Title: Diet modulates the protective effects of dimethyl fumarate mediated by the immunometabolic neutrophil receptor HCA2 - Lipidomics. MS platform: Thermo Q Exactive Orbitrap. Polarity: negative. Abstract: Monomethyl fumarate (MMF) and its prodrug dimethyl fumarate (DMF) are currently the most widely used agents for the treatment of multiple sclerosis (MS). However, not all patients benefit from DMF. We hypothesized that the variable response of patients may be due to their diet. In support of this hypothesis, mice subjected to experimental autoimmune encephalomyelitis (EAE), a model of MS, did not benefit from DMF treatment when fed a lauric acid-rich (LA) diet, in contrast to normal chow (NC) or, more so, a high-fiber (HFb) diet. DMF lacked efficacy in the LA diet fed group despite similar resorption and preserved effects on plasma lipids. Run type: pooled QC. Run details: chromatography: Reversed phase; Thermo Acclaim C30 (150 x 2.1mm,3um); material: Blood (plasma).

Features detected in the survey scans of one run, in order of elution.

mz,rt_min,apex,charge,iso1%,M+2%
774.5291,16.51,1.1e5,1,55,-
940.8004,16.51,1.1e5,1,64,-
736.6486,16.51,9.6e4,1,51,-
783.5084,16.51,8.8e4,-,-,-
729.5454,16.51,6.8e4,-,-,-
1163.7555,16.51,5.9e4,1,83,-
1166.5360,16.51,5.6e4,1,59,-
1330.2154,16.51,5.1e4,-,-,-
1340.2447,16.51,4.4e4,-,-,-
769.6493,16.51,4.4e4,-,-,-
771.4813,16.51,4.4e4,-,-,-
580.8686,16.51,4.3e4,-,-,-
1122.7711,16.51,4.0e4,-,-,-
390.3753,16.51,3.7e4,-,-,-
650.8709,16.51,3.5e4,-,-,-
773.4800,16.51,3.5e4,-,-,-
1332.2213,16.51,3.5e4,-,-,-
657.8912,16.51,3.5e4,1,52,-
826.6806,16.55,3.1e5,1,60,-
872.6850,16.55,3.0e5,1,49,-
826.5978,16.55,2.8e5,1,57,12
885.7102,16.55,1.7e5,1,53,20
894.5856,16.55,1.6e5,1,50,-
962.5734,16.55,1.2e5,1,57,-
900.6714,16.55,9.3e4,1,56,-
1098.5480,16.55,9.0e4,1,48,-
1030.5606,16.55,9.0e4,1,60,-
940.6736,16.55,8.1e4,-,-,-
1234.5203,16.55,5.4e4,1,47,-
1302.5105,16.55,3.8e4,1,67,-
970.6174,16.55,3.8e4,-,-,-
752.9069,16.55,3.5e4,-,-,-
847.6950,16.57,1.6e5,1,45,14
498.7850,16.57,9.1e4,-,-,-
512.8006,16.57,7.9e4,-,-,-
500.7858,16.57,5.7e4,-,-,-
514.8013,16.57,4.4e4,-,-,-
526.8171,16.57,4.2e4,-,-,-
953.6987,16.57,3.7e4,1,76,-
676.3972,16.61,6.7e4,1,33,38
726.5647,16.61,5.5e4,-,-,-
648.3668,16.61,5.3e4,-,-,-
658.3949,16.61,4.7e4,-,-,-
598.8557,16.61,4.4e4,-,-,-
394.8916,16.61,4.2e4,-,-,-
688.6034,16.63,5.0e5,1,50,34
896.6779,16.63,2.8e5,1,64,-
715.6226,16.63,2.6e5,1,49,-
964.6643,16.63,4.1e4,1,66,-
1032.7431,16.63,3.8e4,1,74,-
782.6090,16.68,1.7e5,1,57,-
765.5222,16.68,1.7e5,-,-,-
782.5096,16.68,1.5e5,-,-,-
784.5024,16.68,1.4e5,-,-,-
914.6905,16.68,9.5e4,1,66,-
882.7060,16.68,9.4e4,-,-,-
944.5976,16.68,5.9e4,-,-,-
1053.6264,16.73,4.3e5,1,40,34
873.7109,16.73,3.7e5,1,52,-
917.6509,16.73,3.5e5,1,50,46
1417.6077,16.73,2.3e5,1,50,-
1349.6212,16.73,2.1e5,1,64,-
1216.6157,16.73,1.9e5,1,71,-
734.5921,16.73,1.6e5,-,-,-
876.6121,16.73,1.6e5,1,56,-
914.7823,16.73,1.4e5,-,-,-
710.6317,16.73,1.2e5,-,-,-
862.6573,16.73,1.2e5,1,66,-
2355.2507,16.73,1.0e5,-,-,-
1125.6242,16.73,9.9e4,-,-,-
680.6196,16.73,9.5e4,-,-,-
989.6492,16.73,9.2e4,1,36,-
1621.5708,16.73,8.7e4,1,93,-
1022.7607,16.73,8.2e4,-,-,-
2209.2464,16.73,7.9e4,-,-,-
1961.3485,16.73,7.6e4,-,-,-
1556.5551,16.73,6.7e4,-,-,-
1397.5695,16.73,6.3e4,-,-,-
1079.6282,16.73,5.2e4,-,-,-
828.5769,16.73,4.4e4,-,-,-
1403.5907,16.78,5.6e5,1,73,30
1471.5787,16.78,4.3e5,1,57,25
1810.3562,16.78,4.2e5,1,100,54
1674.3838,16.78,4.0e5,1,108,60
1742.3699,16.78,3.9e5,1,102,61
1878.3433,16.78,3.7e5,1,102,50
985.6391,16.78,3.5e5,1,45,48
1189.6003,16.78,3.4e5,1,51,31
1946.3300,16.78,3.2e5,1,117,65
1121.6130,16.78,2.9e5,1,61,47
1145.6579,16.78,2.8e5,1,56,16
941.6976,16.78,2.8e5,1,70,12
1077.6714,16.78,2.8e5,1,52,-
1539.5674,16.78,2.7e5,1,76,29
1213.6455,16.78,2.6e5,1,70,22
2014.3177,16.78,2.6e5,1,137,75
1009.6826,16.78,2.4e5,1,60,-
1281.6322,16.78,2.4e5,1,67,21
2082.3027,16.78,2.2e5,1,121,79
850.6670,16.78,2.2e5,1,72,36
